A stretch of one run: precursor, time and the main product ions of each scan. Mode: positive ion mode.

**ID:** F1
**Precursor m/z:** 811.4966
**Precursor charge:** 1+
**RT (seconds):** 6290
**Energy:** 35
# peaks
315.200 : 0.05
519.373 : 1.00
520.515 : 0.03
533.306 : 0.63
534.232 : 0.02
649.605 : 0.02

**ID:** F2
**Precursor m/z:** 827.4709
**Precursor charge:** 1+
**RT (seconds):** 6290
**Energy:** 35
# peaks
496.508 : 0.10
519.259 : 0.12
531.143 : 0.13
535.132 : 0.75
549.382 : 1.00
660.220 : 0.11
679.084 : 0.13
721.780 : 0.14
739.742 : 0.14
759.541 : 0.16
767.504 : 0.23
769.710 : 0.35
790.980 : 0.11
809.395 : 0.58

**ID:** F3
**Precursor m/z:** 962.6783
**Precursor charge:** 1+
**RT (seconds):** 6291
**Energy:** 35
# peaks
530.333 : 0.40
534.274 : 0.28
626.592 : 0.36
634.233 : 0.38
774.909 : 0.61
791.047 : 0.36
844.956 : 0.39
860.300 : 0.32
900.872 : 0.27
902.146 : 0.46
903.637 : 0.84
914.325 : 0.50
916.513 : 0.32
944.925 : 1.00

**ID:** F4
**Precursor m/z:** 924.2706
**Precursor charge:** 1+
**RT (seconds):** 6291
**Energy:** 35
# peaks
771.207 : 0.59
776.269 : 0.82
789.534 : 0.38
790.586 : 0.75
792.997 : 1.00
798.929 : 0.49
808.314 : 0.56
861.987 : 0.43
866.408 : 1.00
877.612 : 0.86
880.526 : 0.78
892.729 : 0.43
905.920 : 0.80
906.771 : 0.84

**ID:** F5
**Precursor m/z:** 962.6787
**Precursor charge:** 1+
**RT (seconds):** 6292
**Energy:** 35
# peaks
553.001 : 0.67
684.147 : 0.23
698.719 : 0.25
711.157 : 0.36
732.658 : 0.39
777.976 : 0.43
821.645 : 0.93
880.509 : 0.22
920.742 : 0.57
944.772 : 1.00

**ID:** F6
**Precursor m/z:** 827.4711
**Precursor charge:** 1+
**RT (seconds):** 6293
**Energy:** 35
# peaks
331.278 : 0.14
437.258 : 0.19
519.322 : 0.17
535.181 : 0.76
549.338 : 1.00
596.470 : 0.21
693.316 : 0.23
697.287 : 0.16
733.400 : 0.17
766.630 : 0.17
767.728 : 0.38
782.484 : 0.23
790.925 : 0.13
809.635 : 0.32

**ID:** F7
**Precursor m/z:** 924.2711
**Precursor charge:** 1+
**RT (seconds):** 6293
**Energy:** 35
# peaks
289.066 : 0.11
363.117 : 0.20
401.195 : 0.15
491.363 : 0.10
534.122 : 0.17
732.199 : 0.15
789.405 : 0.19
811.269 : 0.22
814.501 : 0.19
840.461 : 0.10
865.650 : 1.00
866.951 : 0.15
879.635 : 0.19
906.606 : 0.37

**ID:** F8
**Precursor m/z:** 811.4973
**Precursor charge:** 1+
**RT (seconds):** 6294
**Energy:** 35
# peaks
315.229 : 0.04
316.244 : 0.01
519.355 : 1.00
520.360 : 0.62
533.403 : 0.98
534.316 : 0.53
535.325 : 0.02
649.520 : 0.03
650.673 : 0.01

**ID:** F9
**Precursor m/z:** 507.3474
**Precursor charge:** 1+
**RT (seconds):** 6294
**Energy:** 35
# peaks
255.302 : 0.08
267.121 : 0.11
269.198 : 0.25
271.121 : 0.10
285.237 : 0.08
349.366 : 0.10
389.231 : 0.14
391.341 : 0.10
405.371 : 0.23
419.328 : 0.12
447.439 : 0.22
449.312 : 0.14
471.271 : 0.19
489.352 : 1.00

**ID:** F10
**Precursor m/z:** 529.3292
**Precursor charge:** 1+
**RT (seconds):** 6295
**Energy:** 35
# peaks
393.262 : 1.00
395.318 : 0.69

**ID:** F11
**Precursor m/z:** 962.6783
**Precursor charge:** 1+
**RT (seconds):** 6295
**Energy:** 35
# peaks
479.381 : 0.94
634.655 : 0.50
707.706 : 0.73
752.831 : 0.45
756.558 : 0.58
761.270 : 0.46
776.333 : 0.46
823.934 : 0.50
828.072 : 0.29
862.812 : 0.67
876.995 : 0.92
904.018 : 0.62
945.207 : 1.00

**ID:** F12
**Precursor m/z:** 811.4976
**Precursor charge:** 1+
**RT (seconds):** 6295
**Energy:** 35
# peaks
315.267 : 0.06
316.338 : 0.03
371.245 : 0.02
519.391 : 0.96
520.364 : 0.61
521.263 : 0.01
533.336 : 1.00
534.285 : 0.82
535.345 : 0.02
649.499 : 0.01
650.492 : 0.03

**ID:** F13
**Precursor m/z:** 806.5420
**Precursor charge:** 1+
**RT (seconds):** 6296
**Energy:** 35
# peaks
280.996 : 0.19
343.416 : 0.17
496.166 : 0.15
497.556 : 0.16
543.453 : 0.13
644.657 : 0.23
676.512 : 0.13
688.966 : 0.15
699.193 : 0.24
720.313 : 0.22
750.496 : 0.25
759.702 : 0.17
763.872 : 0.23
790.195 : 1.00

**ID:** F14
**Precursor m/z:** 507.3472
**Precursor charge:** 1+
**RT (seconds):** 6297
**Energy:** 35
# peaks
255.122 : 0.14
269.169 : 0.25
271.176 : 0.15
323.280 : 0.11
325.203 : 0.10
370.942 : 0.10
389.353 : 0.12
405.345 : 0.16
419.287 : 0.11
447.444 : 0.29
449.211 : 0.14
471.257 : 0.12
488.753 : 0.10
489.438 : 1.00

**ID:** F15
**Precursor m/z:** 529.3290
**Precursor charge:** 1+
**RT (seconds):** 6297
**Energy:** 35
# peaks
393.237 : 1.00
394.604 : 0.06
395.219 : 0.78

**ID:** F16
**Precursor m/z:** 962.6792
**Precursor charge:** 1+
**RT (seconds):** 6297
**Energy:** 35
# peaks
321.053 : 0.20
385.233 : 0.25
683.898 : 0.19
701.465 : 0.53
733.290 : 0.20
791.717 : 0.45
800.824 : 0.46
802.127 : 0.53
853.484 : 0.23
861.770 : 0.32
903.652 : 1.00
905.106 : 0.17
920.176 : 0.22
933.770 : 0.24

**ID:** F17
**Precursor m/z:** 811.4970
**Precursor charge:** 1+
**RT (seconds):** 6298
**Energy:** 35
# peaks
315.260 : 0.03
316.207 : 0.02
371.268 : 0.01
519.343 : 0.75
520.323 : 0.51
521.361 : 0.02
533.298 : 1.00
534.299 : 0.67
535.252 : 0.02
649.580 : 0.01
650.612 : 0.03
651.341 : 0.01

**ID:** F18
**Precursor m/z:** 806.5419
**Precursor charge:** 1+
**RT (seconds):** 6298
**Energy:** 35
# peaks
432.438 : 0.17
437.403 : 0.19
471.424 : 0.31
498.252 : 0.16
551.316 : 0.20
553.543 : 0.15
644.478 : 0.16
734.865 : 0.20
748.349 : 0.29
758.366 : 0.15
759.467 : 0.48
776.469 : 0.20
790.035 : 0.16
790.730 : 1.00

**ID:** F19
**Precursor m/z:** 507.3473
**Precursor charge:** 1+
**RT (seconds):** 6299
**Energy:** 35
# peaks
151.082 : 0.07
269.323 : 0.16
271.206 : 0.16
323.279 : 0.19
353.275 : 0.08
389.323 : 0.15
391.385 : 0.08
395.266 : 0.10
405.396 : 0.18
419.324 : 0.10
447.421 : 0.38
449.349 : 0.07
471.326 : 0.20
489.328 : 1.00

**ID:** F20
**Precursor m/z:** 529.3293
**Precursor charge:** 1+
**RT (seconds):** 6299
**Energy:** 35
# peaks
393.219 : 1.00
394.354 : 0.03
395.365 : 0.93

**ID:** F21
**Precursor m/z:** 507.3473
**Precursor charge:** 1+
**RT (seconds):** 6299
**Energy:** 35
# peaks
269.204 : 0.23
272.046 : 0.16
284.358 : 0.16
298.214 : 0.19
326.304 : 0.20
363.404 : 0.16
390.259 : 0.19
406.319 : 0.17
448.423 : 0.19
472.211 : 0.22
477.149 : 0.28
489.669 : 0.15
490.345 : 1.00
491.220 : 0.27

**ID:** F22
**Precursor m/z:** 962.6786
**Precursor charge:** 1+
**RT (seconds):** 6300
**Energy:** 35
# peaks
593.210 : 1.00
607.200 : 0.54
751.260 : 0.43
778.001 : 0.23
790.638 : 0.21
821.272 : 0.23
893.977 : 0.29
901.495 : 0.56
904.377 : 0.73
905.755 : 0.31
936.201 : 0.25
945.942 : 0.44

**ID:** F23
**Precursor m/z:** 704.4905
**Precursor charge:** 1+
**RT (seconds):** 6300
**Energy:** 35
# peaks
313.276 : 0.16
507.425 : 1.00
545.795 : 0.17
602.644 : 0.21
630.471 : 0.19
643.024 : 0.32
643.963 : 0.16
644.650 : 0.28
645.920 : 0.16
646.625 : 0.16
661.060 : 0.16
668.330 : 0.18
685.466 : 0.45
686.517 : 0.50

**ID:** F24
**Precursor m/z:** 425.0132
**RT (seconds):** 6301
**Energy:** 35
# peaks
339.618 : 1.00

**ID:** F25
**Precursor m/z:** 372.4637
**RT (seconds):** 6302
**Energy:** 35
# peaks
129.009 : 0.47
313.276 : 0.55
344.016 : 1.00
357.369 : 0.34

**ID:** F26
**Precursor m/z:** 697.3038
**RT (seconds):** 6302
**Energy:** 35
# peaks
388.286 : 0.61
436.022 : 1.00

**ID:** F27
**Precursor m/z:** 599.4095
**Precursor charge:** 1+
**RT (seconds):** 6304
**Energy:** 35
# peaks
209.083 : 0.05
221.097 : 0.18
223.219 : 0.07
237.281 : 0.05
281.080 : 0.06
355.385 : 0.05
377.229 : 0.08
391.371 : 0.06
419.511 : 0.04
441.332 : 0.05
507.387 : 1.00
525.396 : 0.05
563.398 : 0.06
581.374 : 0.47

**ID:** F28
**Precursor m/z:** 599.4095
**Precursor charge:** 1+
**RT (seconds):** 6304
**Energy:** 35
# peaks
221.203 : 0.10
222.150 : 0.09
233.271 : 0.05
237.237 : 0.06
352.139 : 0.07
365.135 : 0.05
377.385 : 0.06
418.285 : 0.05
442.268 : 0.06
507.273 : 0.22
508.385 : 1.00
520.452 : 0.08
564.521 : 0.13
582.423 : 0.61

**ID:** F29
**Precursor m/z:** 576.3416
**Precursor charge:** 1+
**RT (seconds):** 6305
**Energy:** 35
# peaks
162.868 : 0.09
191.048 : 0.21
207.055 : 0.58
218.937 : 0.16
221.002 : 0.04
251.109 : 1.00
262.949 : 0.33
278.755 : 0.06
295.027 : 0.17
306.891 : 0.10
325.076 : 0.06
350.852 : 0.10
468.764 : 0.14
567.384 : 0.08

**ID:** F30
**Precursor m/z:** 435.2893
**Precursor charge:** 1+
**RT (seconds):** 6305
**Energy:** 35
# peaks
167.164 : 0.07
299.210 : 0.08
301.069 : 0.07
315.340 : 0.06
323.217 : 0.08
335.297 : 0.11
341.700 : 0.14
359.361 : 0.17
377.375 : 0.17
388.824 : 0.09
399.444 : 0.16
411.972 : 0.08
417.324 : 1.00
418.471 : 0.07

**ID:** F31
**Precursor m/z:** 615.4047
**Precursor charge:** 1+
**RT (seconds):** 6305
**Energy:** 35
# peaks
221.055 : 0.23
286.289 : 0.15
287.250 : 0.21
310.713 : 0.09
312.279 : 0.08
333.299 : 0.07
340.337 : 0.05
379.247 : 0.10
390.434 : 0.08
430.523 : 0.05
523.438 : 0.12
524.454 : 1.00
580.393 : 0.13
598.401 : 0.74

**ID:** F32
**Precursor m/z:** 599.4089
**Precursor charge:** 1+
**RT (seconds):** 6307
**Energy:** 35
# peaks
221.172 : 0.16
222.115 : 0.07
223.208 : 0.05
299.248 : 0.07
352.374 : 0.10
365.372 : 0.06
378.121 : 0.08
507.318 : 0.16
508.376 : 1.00
520.458 : 0.12
564.505 : 0.09
581.446 : 0.08
582.439 : 0.66
585.458 : 0.05

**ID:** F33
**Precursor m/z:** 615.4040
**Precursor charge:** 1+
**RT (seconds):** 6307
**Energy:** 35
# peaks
221.108 : 0.11
233.126 : 0.06
286.281 : 0.07
307.368 : 0.06
377.391 : 0.10
389.225 : 0.07
417.287 : 0.08
505.425 : 0.11
509.217 : 0.07
523.377 : 1.00
557.259 : 0.07
579.412 : 0.10
596.905 : 0.07
597.549 : 0.67

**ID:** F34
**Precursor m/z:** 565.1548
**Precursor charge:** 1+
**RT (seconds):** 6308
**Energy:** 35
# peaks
271.052 : 1.00
403.190 : 0.03
433.093 : 0.41

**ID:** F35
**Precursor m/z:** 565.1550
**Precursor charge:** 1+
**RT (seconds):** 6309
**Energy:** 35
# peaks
271.034 : 1.00
403.115 : 0.04
433.008 : 0.44

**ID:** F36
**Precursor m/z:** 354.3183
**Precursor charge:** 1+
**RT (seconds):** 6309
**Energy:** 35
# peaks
111.023 : 0.01
129.008 : 0.02
295.216 : 0.07
313.177 : 1.00
326.113 : 0.01
331.082 : 0.41
336.263 : 0.01

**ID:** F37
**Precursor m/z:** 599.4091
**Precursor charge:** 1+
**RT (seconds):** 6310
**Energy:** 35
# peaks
221.145 : 0.20
331.108 : 0.15
377.441 : 0.11
489.536 : 0.11
507.469 : 0.82
515.466 : 0.09
557.910 : 0.12
563.302 : 0.14
576.116 : 0.09
578.037 : 0.13
580.709 : 0.09
581.314 : 1.00
582.339 : 0.09
584.214 : 0.09

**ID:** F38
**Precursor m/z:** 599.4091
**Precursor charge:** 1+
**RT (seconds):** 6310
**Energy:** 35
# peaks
222.027 : 0.15
275.098 : 0.15
351.025 : 0.11
352.381 : 0.15
508.420 : 0.45
544.420 : 0.11
554.286 : 0.19
556.936 : 0.14
558.898 : 0.33
572.733 : 0.18
579.375 : 0.33
582.250 : 1.00
583.040 : 0.24
590.574 : 0.15

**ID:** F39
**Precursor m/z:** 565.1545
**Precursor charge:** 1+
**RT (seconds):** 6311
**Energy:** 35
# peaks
271.090 : 1.00
403.215 : 0.04
433.028 : 0.40
547.091 : 0.01

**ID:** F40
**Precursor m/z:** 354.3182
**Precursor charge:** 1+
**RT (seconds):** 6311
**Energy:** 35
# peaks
128.970 : 0.02
295.094 : 0.05
313.065 : 1.00
313.934 : 0.01
330.227 : 0.02
331.040 : 0.29
332.900 : 0.01
336.004 : 0.05
337.091 : 0.01

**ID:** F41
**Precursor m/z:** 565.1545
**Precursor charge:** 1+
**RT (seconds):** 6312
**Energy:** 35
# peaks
271.089 : 1.00
272.086 : 0.98
403.162 : 0.05
404.272 : 0.05
433.002 : 0.33
434.051 : 0.58
523.903 : 0.01
524.804 : 0.08
536.486 : 0.02
542.150 : 0.02
542.902 : 0.02
545.351 : 0.01
546.963 : 0.03
547.664 : 0.03

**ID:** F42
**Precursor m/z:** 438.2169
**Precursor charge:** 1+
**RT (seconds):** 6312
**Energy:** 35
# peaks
309.141 : 0.28
348.167 : 0.18
348.894 : 0.20
391.379 : 0.19
392.043 : 0.24
393.432 : 0.41
394.311 : 0.50
397.032 : 0.64
410.027 : 0.18
415.344 : 0.32
417.400 : 0.28
420.290 : 1.00
423.118 : 0.21
428.834 : 0.16

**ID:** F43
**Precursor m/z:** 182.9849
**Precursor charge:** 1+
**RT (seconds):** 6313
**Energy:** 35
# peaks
138.939 : 0.01
141.859 : 1.00
159.642 : 0.01

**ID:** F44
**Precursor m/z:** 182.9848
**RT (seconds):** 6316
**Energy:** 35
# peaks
138.964 : 0.02
141.873 : 1.00
167.013 : 0.01

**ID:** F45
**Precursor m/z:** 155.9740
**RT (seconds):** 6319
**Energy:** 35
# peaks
72.935 : 0.06
93.019 : 0.07
97.000 : 0.07
97.957 : 0.15
98.894 : 0.02
109.982 : 0.05
127.840 : 1.00
132.951 : 0.55
137.993 : 0.74
139.144 : 0.04
144.072 : 0.02
147.020 : 0.04

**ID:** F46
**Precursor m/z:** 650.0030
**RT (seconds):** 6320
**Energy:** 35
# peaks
546.521 : 0.46
562.601 : 0.56
576.947 : 0.43
591.388 : 0.54
593.460 : 0.56
605.578 : 0.41
606.699 : 0.71
608.339 : 0.44
611.454 : 0.40
613.387 : 0.97
622.394 : 0.60
629.180 : 0.91
631.589 : 0.42
641.317 : 1.00

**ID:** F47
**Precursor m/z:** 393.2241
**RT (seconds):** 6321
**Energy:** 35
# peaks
156.987 : 0.24
259.285 : 0.17
276.241 : 0.12
304.207 : 0.47
305.309 : 0.10
322.229 : 0.28
332.994 : 0.07
334.041 : 0.07
348.989 : 0.06
351.855 : 0.06
352.661 : 0.07
357.277 : 0.13
375.082 : 0.30
376.275 : 1.00

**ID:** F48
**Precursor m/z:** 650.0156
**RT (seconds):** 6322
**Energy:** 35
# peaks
546.816 : 0.27
562.689 : 0.29
566.825 : 0.62
576.631 : 0.37
588.408 : 0.39
591.668 : 0.64
592.900 : 0.26
606.759 : 0.31
608.847 : 0.32
618.172 : 1.00
629.444 : 0.71
631.714 : 0.62
635.086 : 0.65
641.047 : 0.35

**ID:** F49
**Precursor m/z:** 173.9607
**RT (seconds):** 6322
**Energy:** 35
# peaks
113.958 : 0.01
114.921 : 0.11
127.964 : 0.03
129.872 : 0.11
131.165 : 0.02
131.961 : 0.12
132.863 : 0.29
144.971 : 0.04
146.004 : 0.02
155.902 : 0.11
158.827 : 1.00

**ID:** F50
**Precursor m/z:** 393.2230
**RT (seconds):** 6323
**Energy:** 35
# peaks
157.037 : 0.18
259.211 : 0.22
276.238 : 0.10
287.298 : 0.11
304.223 : 0.45
305.232 : 0.17
322.352 : 0.36
349.059 : 0.08
351.966 : 0.12
357.283 : 0.09
363.050 : 0.09
365.012 : 0.08
374.926 : 0.23
376.221 : 1.00

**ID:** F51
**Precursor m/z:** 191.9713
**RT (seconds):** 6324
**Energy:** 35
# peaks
83.992 : 0.05
135.062 : 0.01
136.097 : 0.01
146.023 : 0.02
147.103 : 0.02
148.019 : 0.02
149.027 : 0.02
149.980 : 0.03
150.907 : 0.01
160.943 : 0.01
164.109 : 0.03
173.859 : 1.00
175.974 : 0.02
176.957 : 0.04

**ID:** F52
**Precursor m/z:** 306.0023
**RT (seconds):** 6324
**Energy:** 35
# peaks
183.982 : 0.03
200.020 : 0.06
203.073 : 0.05
228.101 : 0.03
231.946 : 0.03
245.934 : 0.09
246.857 : 0.04
247.958 : 0.03
259.922 : 1.00
262.003 : 0.03
264.113 : 0.04
264.919 : 0.04
287.341 : 0.05
287.946 : 0.12

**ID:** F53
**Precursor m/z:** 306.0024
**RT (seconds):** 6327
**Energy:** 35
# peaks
199.979 : 0.05
203.031 : 0.05
227.925 : 0.04
231.980 : 0.03
240.036 : 0.03
245.962 : 0.07
246.880 : 0.07
260.021 : 1.00
261.982 : 0.02
264.222 : 0.03
264.946 : 0.06
269.816 : 0.03
273.928 : 0.03
287.840 : 0.16

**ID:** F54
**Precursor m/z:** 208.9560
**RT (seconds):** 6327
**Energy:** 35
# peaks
166.997 : 0.01
168.024 : 0.05
176.991 : 0.04
178.013 : 0.01
178.976 : 0.01
181.105 : 0.03
190.898 : 1.00
193.046 : 0.10
194.115 : 0.03

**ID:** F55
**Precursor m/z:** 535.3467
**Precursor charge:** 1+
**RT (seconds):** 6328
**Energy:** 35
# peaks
267.139 : 0.11
281.096 : 0.56
405.927 : 0.05
462.008 : 0.05
475.840 : 0.12
476.763 : 0.33
490.525 : 0.14
491.729 : 0.06
492.722 : 0.05
493.810 : 0.12
507.072 : 0.07
514.579 : 0.11
517.021 : 0.15
519.345 : 1.00

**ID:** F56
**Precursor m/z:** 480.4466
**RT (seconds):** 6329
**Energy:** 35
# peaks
337.271 : 0.21
375.949 : 0.17
389.837 : 0.76
390.912 : 0.17
417.918 : 0.19
419.955 : 0.27
420.948 : 0.27
434.390 : 0.36
435.702 : 0.47
459.230 : 0.23
462.285 : 1.00
464.944 : 0.28
466.858 : 0.18
471.394 : 0.21

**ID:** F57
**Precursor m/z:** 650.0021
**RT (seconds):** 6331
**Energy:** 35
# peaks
413.119 : 0.29
456.057 : 0.48
546.529 : 0.53
560.301 : 0.32
562.159 : 0.42
591.493 : 0.56
592.656 : 0.27
603.809 : 0.93
622.320 : 0.50
627.276 : 0.31
629.173 : 0.32
631.726 : 1.00
632.482 : 0.35
638.939 : 0.52

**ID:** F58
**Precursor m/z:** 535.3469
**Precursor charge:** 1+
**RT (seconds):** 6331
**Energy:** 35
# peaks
267.006 : 0.07
281.058 : 0.33
460.690 : 0.03
475.012 : 0.05
476.926 : 0.21
488.709 : 0.04
491.849 : 0.04
492.806 : 0.04
496.964 : 0.03
507.295 : 0.04
517.020 : 0.13
519.220 : 1.00
526.079 : 0.09
529.803 : 0.04

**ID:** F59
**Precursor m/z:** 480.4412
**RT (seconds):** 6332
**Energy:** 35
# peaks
375.971 : 0.24
389.994 : 1.00
420.968 : 0.39
434.837 : 0.48
435.907 : 0.51
439.042 : 0.23
439.813 : 0.18
451.187 : 0.26
457.411 : 0.17
459.949 : 0.25
462.048 : 0.67
462.930 : 0.28
465.908 : 0.33
468.314 : 0.18

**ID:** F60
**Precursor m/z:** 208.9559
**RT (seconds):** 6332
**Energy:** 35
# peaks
168.057 : 0.04
177.048 : 0.04
179.110 : 0.02
181.091 : 0.03
190.940 : 1.00
193.011 : 0.11
194.132 : 0.02

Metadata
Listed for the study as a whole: Petroselinum crispum, blank sample
Instrument: LTQ-FT (Thermo Fisher Scientific)
Run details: treatment: greenhouse grown, 34S labeled; cultivar: Paramount; organism: Petroselinum crispum; tissue: shoot
Dataset: LC-MS analysis of parsley
